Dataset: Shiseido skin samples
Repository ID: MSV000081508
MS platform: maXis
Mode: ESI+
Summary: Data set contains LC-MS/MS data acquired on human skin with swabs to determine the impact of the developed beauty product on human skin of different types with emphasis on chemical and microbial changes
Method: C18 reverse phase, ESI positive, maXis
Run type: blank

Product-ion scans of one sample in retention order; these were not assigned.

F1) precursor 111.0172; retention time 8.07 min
TOP (over 70%) at m/z 84.9453, 97.1100.
HIGH (30 to 70%) at m/z 86.9422.

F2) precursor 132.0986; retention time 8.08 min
TOP (over 70%) at m/z 132.0987.
HIGH (30 to 70%) at m/z 111.0183, 100.0108.
MID (10 to 30%) at m/z 94.9418, 109.0136, 115.9661, 120.9697.

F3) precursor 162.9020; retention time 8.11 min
TOP (over 70%) at m/z 118.9665, 136.0826.
HIGH (30 to 70%) at m/z 116.9725.
MID (10 to 30%) at m/z 132.9629.

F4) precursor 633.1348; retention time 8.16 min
TOP (over 70%) at m/z 401.8343, 90.9757, 375.1139, 191.0013, 372.1095, 567.7173, 631.4377, 226.9618.
HIGH (30 to 70%) at m/z 460.7928, 158.9681, 373.1046, 311.2975, 456.9748, 516.8212, 522.6785, 585.9662, 294.9347, 600.0430, 373.0766, 524.1057, 572.6638, 336.9387, 587.1716, 508.9271.
MID (10 to 30%) at m/z 629.2726, 626.2373, 631.5564, 204.7867.

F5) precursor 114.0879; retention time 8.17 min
TOP (over 70%) at m/z 114.0908.
MID (10 to 30%) at m/z 87.0435.

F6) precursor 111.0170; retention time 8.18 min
TOP (over 70%) at m/z 88.0042, 107.0081, 100.0151, 106.0140.
MID (10 to 30%) at m/z 101.0091, 93.1221, 106.1394.

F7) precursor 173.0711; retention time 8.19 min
TOP (over 70%) at m/z 135.9230, 154.0943.
HIGH (30 to 70%) at m/z 153.9324.
MID (10 to 30%) at m/z 125.8480.

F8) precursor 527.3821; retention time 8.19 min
TOP (over 70%) at m/z 527.3858.
HIGH (30 to 70%) at m/z 190.9048.
MID (10 to 30%) at m/z 312.7499, 262.8850, 342.8225, 188.0742, 511.7682, 472.7608, 507.1606, 460.7714, 290.7740, 295.2595, 520.1509, 302.8365, 184.8821, 320.8295.
LOW (up to 10%) at m/z 411.1139, 500.7623.

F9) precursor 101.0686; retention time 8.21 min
TOP (over 70%) at m/z 101.0696, 101.0914.

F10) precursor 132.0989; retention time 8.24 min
TOP (over 70%) at m/z 115.9631.
HIGH (30 to 70%) at m/z 132.1001, 86.0962, 100.0119, 112.0201, 111.0170, 119.9587, 121.0214, 86.9407, 118.9666, 116.9672.
MID (10 to 30%) at m/z 120.9726.
LOW (up to 10%) at m/z 110.9062, 111.0673, 84.8941, 109.0182.

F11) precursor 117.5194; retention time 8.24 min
TOP (over 70%) at m/z 117.0706.

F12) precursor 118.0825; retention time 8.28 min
TOP (over 70%) at m/z 118.0876.
MID (10 to 30%) at m/z 118.1455, 117.0640.

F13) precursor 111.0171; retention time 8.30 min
TOP (over 70%) at m/z 74.9759, 97.0075, 88.0046, 106.0132.

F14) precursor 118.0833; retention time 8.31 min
TOP (over 70%) at m/z 118.0860.
MID (10 to 30%) at m/z 115.5221, 82.0159.

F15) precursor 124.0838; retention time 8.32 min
TOP (over 70%) at m/z 124.0853.
MID (10 to 30%) at m/z 123.0916.
LOW (up to 10%) at m/z 124.0381, 123.9645.

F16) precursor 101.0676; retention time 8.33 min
TOP (over 70%) at m/z 101.0699.
MID (10 to 30%) at m/z 98.0061.

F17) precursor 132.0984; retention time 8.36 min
TOP (over 70%) at m/z 86.0976, 115.9610.
HIGH (30 to 70%) at m/z 101.0159, 100.9548, 111.0188.
MID (10 to 30%) at m/z 118.9724, 117.9539.

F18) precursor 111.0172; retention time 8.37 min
TOP (over 70%) at m/z 100.0087, 88.0039, 97.9552.

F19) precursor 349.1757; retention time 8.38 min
TOP (over 70%) at m/z 208.0623, 347.1992.
HIGH (30 to 70%) at m/z 304.8229, 347.1602, 314.9091, 223.2362, 283.0503, 309.1956.

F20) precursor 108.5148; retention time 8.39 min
TOP (over 70%) at m/z 99.5118.

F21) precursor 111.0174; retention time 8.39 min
TOP (over 70%) at m/z 100.0140.
MID (10 to 30%) at m/z 100.8595.

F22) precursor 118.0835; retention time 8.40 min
TOP (over 70%) at m/z 118.0859.

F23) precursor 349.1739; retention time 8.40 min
TOP (over 70%) at m/z 349.1790.
MID (10 to 30%) at m/z 168.0531, 347.2948, 302.8158.
LOW (up to 10%) at m/z 347.2473, 101.0270, 314.9924, 323.9177.

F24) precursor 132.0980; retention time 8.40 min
TOP (over 70%) at m/z 132.1009.
MID (10 to 30%) at m/z 86.0983, 117.9562.
LOW (up to 10%) at m/z 115.9593.

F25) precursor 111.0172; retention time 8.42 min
TOP (over 70%) at m/z 107.0122, 106.0140, 88.0043.
HIGH (30 to 70%) at m/z 89.1118.
MID (10 to 30%) at m/z 91.0087.

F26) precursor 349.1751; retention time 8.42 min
TOP (over 70%) at m/z 160.0649, 183.0022.
HIGH (30 to 70%) at m/z 284.8134, 190.9023, 303.8255, 347.1620.
MID (10 to 30%) at m/z 249.1059.

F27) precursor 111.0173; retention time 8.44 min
TOP (over 70%) at m/z 97.0087, 106.0166, 98.0065.
HIGH (30 to 70%) at m/z 100.0116, 92.9409.

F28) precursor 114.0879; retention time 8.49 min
TOP (over 70%) at m/z 114.0884.
HIGH (30 to 70%) at m/z 102.5062.

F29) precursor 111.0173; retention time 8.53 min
TOP (over 70%) at m/z 97.0119.
MID (10 to 30%) at m/z 109.0171.

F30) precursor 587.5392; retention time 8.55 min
TOP (over 70%) at m/z 587.5447.
MID (10 to 30%) at m/z 585.7775.
LOW (up to 10%) at m/z 399.0519, 354.9012, 342.8322, 382.7635, 286.1840, 539.8443, 505.8116, 569.8688, 309.8926, 481.8233, 370.7910.

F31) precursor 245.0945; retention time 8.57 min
TOP (over 70%) at m/z 124.0859.
MID (10 to 30%) at m/z 163.0787.
LOW (up to 10%) at m/z 84.8736, 170.8931.

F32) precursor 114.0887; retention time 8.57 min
TOP (over 70%) at m/z 114.0890.
HIGH (30 to 70%) at m/z 114.1062.
MID (10 to 30%) at m/z 113.1125, 113.0656.

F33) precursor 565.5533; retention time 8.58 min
TOP (over 70%) at m/z 282.2798.
HIGH (30 to 70%) at m/z 310.3088, 309.3279.
MID (10 to 30%) at m/z 311.3075, 327.3385, 283.2823, 281.2915, 299.3057, 285.8148, 525.7473, 410.9913, 299.3557, 284.8200.
LOW (up to 10%) at m/z 300.3107, 526.8539, 482.7504, 378.0867, 282.3430, 282.9162, 314.1522.

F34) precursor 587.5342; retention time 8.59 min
TOP (over 70%) at m/z 291.2825, 184.8918, 540.7042, 344.7685.
HIGH (30 to 70%) at m/z 459.1531, 458.6906, 585.4730, 344.8098, 346.7775, 482.7781, 307.1575, 550.4167.
MID (10 to 30%) at m/z 285.7983.

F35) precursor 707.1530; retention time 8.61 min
TOP (over 70%) at m/z 299.0795, 311.2920.
HIGH (30 to 70%) at m/z 400.8377, 586.7067, 357.0786, 176.0610, 448.3650, 346.0440, 703.6260, 199.1487, 296.2307, 161.0145, 694.4409, 508.7041, 231.1553, 458.3639, 693.1455, 300.8762, 447.1277, 190.9006, 622.4543, 554.0590, 413.1296, 339.3230, 704.5543, 705.5780, 227.0161, 300.0800.

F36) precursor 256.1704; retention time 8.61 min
TOP (over 70%) at m/z 239.1516.
HIGH (30 to 70%) at m/z 167.1077.
MID (10 to 30%) at m/z 133.0862, 220.2173, 233.9117, 169.1718.

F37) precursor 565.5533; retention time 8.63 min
TOP (over 70%) at m/z 310.3089, 282.2787.
HIGH (30 to 70%) at m/z 281.2956.
MID (10 to 30%) at m/z 309.3287, 311.3156, 327.3318, 299.3004, 283.2867.
LOW (up to 10%) at m/z 299.3297, 268.8278, 259.0137, 446.7186, 562.3727, 282.8159, 286.8068, 516.8167, 240.8848, 234.8951, 312.3192, 431.7628, 314.6981, 347.7879, 282.8625, 547.4260, 408.4543, 401.1805, 283.3421, 326.3944.

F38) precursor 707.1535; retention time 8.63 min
TOP (over 70%) at m/z 707.1614.
MID (10 to 30%) at m/z 512.1011, 445.2834, 472.7206, 374.0939, 639.3522, 596.8076, 297.0762, 541.4144, 233.9539, 467.2543, 587.5425, 614.3589, 563.3688, 312.2954, 503.8452.
LOW (up to 10%) at m/z 451.2122, 705.5824, 311.2979, 704.5303, 540.4093, 584.6746.

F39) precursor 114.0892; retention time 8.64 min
TOP (over 70%) at m/z 114.0909.
MID (10 to 30%) at m/z 113.0742, 114.1239.

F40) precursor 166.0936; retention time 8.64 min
TOP (over 70%) at m/z 108.0803, 125.0778, 98.0587, 150.0888, 124.0897, 148.0879.

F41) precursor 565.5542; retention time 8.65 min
TOP (over 70%) at m/z 310.3114, 282.2770.
MID (10 to 30%) at m/z 311.3116, 299.3039, 327.3364, 281.2917, 283.2861, 309.3222.
LOW (up to 10%) at m/z 255.1742, 247.0138, 527.8408, 384.7535, 313.3767, 397.9760, 428.8431, 563.6172, 312.3245, 409.1898, 287.7177, 284.8153, 547.5679, 328.3384, 452.7078, 312.2648, 329.3069, 313.8933, 313.1752, 503.9014.

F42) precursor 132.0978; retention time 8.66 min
TOP (over 70%) at m/z 132.1005.
MID (10 to 30%) at m/z 118.9646, 86.0958, 116.9732.

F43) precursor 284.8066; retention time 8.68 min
TOP (over 70%) at m/z 261.8909.
HIGH (30 to 70%) at m/z 239.1446, 139.1059, 148.9608.
MID (10 to 30%) at m/z 143.9993, 221.8701, 253.9034, 280.9111, 269.1577, 253.0686, 268.0721, 215.8878, 279.9821, 238.0008, 181.0881, 211.8908, 279.9102, 240.9128, 140.0630, 281.9002.
LOW (up to 10%) at m/z 203.8744.

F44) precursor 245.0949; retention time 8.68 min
TOP (over 70%) at m/z 245.0986.
HIGH (30 to 70%) at m/z 185.1206.
MID (10 to 30%) at m/z 198.1078, 167.1391.

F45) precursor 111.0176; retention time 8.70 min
TOP (over 70%) at m/z 98.0077.
HIGH (30 to 70%) at m/z 100.0107, 94.0630.
MID (10 to 30%) at m/z 111.0151.

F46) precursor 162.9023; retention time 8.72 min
TOP (over 70%) at m/z 114.9534.
HIGH (30 to 70%) at m/z 74.9388, 115.9621.

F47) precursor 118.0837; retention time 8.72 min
TOP (over 70%) at m/z 118.0847.
MID (10 to 30%) at m/z 118.1169.
LOW (up to 10%) at m/z 118.1692, 118.1432.

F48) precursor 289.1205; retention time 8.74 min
TOP (over 70%) at m/z 289.1208.
HIGH (30 to 70%) at m/z 249.1517, 109.0383.
MID (10 to 30%) at m/z 270.2244, 184.8928, 133.9722, 271.1288, 107.0654, 258.8771.

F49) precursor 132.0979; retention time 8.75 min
TOP (over 70%) at m/z 132.1017.
MID (10 to 30%) at m/z 86.0965, 98.9587, 112.0157.

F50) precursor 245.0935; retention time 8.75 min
TOP (over 70%) at m/z 229.1004.

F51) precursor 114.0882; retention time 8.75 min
TOP (over 70%) at m/z 114.0903.
MID (10 to 30%) at m/z 113.1100.
